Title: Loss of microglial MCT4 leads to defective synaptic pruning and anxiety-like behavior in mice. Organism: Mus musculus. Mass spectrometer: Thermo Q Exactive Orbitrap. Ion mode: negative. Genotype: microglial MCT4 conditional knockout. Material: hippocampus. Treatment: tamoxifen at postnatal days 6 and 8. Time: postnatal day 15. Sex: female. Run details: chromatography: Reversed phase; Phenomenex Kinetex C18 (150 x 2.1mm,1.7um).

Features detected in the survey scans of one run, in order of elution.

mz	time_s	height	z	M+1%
440.802	49	2.2e4	-	-
320.862	49	2.1e4	-	-
402.847	49	1.8e4	-	-
184.946	49	1.7e4	-	-
216.897	49	1.6e4	-	-
442.782	49	1.6e4	-	-
214.939	49	1.4e4	-	-
342.882	49	1.4e4	-	-
382.843	49	1.1e4	-	-
180.066	50	8.2e4	-	-
320.843	50	8.2e4	-	-
244.905	50	5.3e4	-	-
326.851	50	4.3e4	-	-
304.869	50	3.4e4	-	-
210.881	50	3.3e4	-	-
172.986	50	2.8e4	-	-
262.878	50	2.6e4	-	-
188.902	50	2.5e4	-	-
196.905	50	2.4e4	-	-
232.892	50	2.4e4	-	-
270.848	50	2.2e4	-	-
344.823	50	2.2e4	-	-
254.874	50	2.1e4	-	-
338.815	50	1.9e4	-	-
200.923	50	1.3e4	-	-
187.119	50	1.2e4	-	-
200.941	50	1.2e4	-	-
310.878	50	1.0e4	-	-
189.007	50	9.9e3	-	-
256.995	50	8.8e3	-	-
115.000	50	7.4e3	-	-
177.039	50	6.5e3	-	-
138.940	50	9.0e4	-	-
182.909	50	6.9e4	-	-
95.984	50	4.9e4	-	-
118.956	50	4.6e4	-	-
154.914	50	3.9e4	-	-
139.974	50	3.4e4	-	-
178.941	50	3.3e4	-	-
150.946	50	3.2e4	-	-
184.001	50	3.1e4	-	-
270.003	50	2.8e4	-	-
122.966	50	2.3e4	-	-
256.863	50	2.2e4	-	-
180.930	50	2.0e4	-	-
200.903	50	2.0e4	-	-
172.928	50	2.0e4	-	-
272.837	50	1.8e4	-	-
232.902	50	1.8e4	-	-
188.938	50	1.8e4	-	-
168.017	50	1.7e4	-	-
216.928	50	1.6e4	-	-
190.891	50	1.6e4	-	-
96.976	50	1.5e4	-	-
376.801	50	1.5e4	-	-
320.834	50	1.4e4	-	-
294.855	50	1.4e4	-	-
336.808	50	1.3e4	-	-
218.022	50	1.3e4	-	-
166.956	50	1.2e4	-	-
282.857	50	1.2e4	-	-
206.911	50	1.2e4	-	-
336.866	50	1.2e4	-	-
210.850	50	1.2e4	-	-
125.009	50	1.0e4	-	-
164.977	50	1.0e4	-	-
216.918	50	1.0e4	-	-
239.967	50	9.8e3	-	-
298.888	50	9.7e3	-	-
223.963	50	9.1e3	-	-
240.889	50	9.1e3	-	-
259.970	50	8.3e3	-	-
282.914	50	8.2e3	-	-
292.797	50	8.2e3	-	-
74.966	50	7.4e3	-	-
238.888	51	4.9e4	-	-
254.862	51	4.5e4	-	-
214.927	51	3.3e4	-	-
222.134	51	2.2e4	-	-
296.873	51	2.2e4	-	-
174.917	51	2.0e4	-	-
280.899	51	1.8e4	-	-
278.881	51	1.4e4	-	-
104.986	51	1.4e4	-	-
115.002	51	1.2e4	-	-
256.938	51	1.1e4	-	-
154.883	51	1.1e4	-	-
360.827	51	1.1e4	-	-
169.985	51	1.1e4	-	-
184.967	51	9.9e3	-	-
255.987	51	9.3e3	-	-
146.996	51	8.7e3	-	-
163.999	51	7.5e3	-	-
298.871	51	7.3e3	-	-
275.944	51	6.4e3	-	-
300.964	51	6.2e3	-	-
208.118	51	1.3e4	-	-
228.064	51	8.9e3	-	-
152.043	51	8.6e3	-	-
312.904	51	8.5e3	-	-
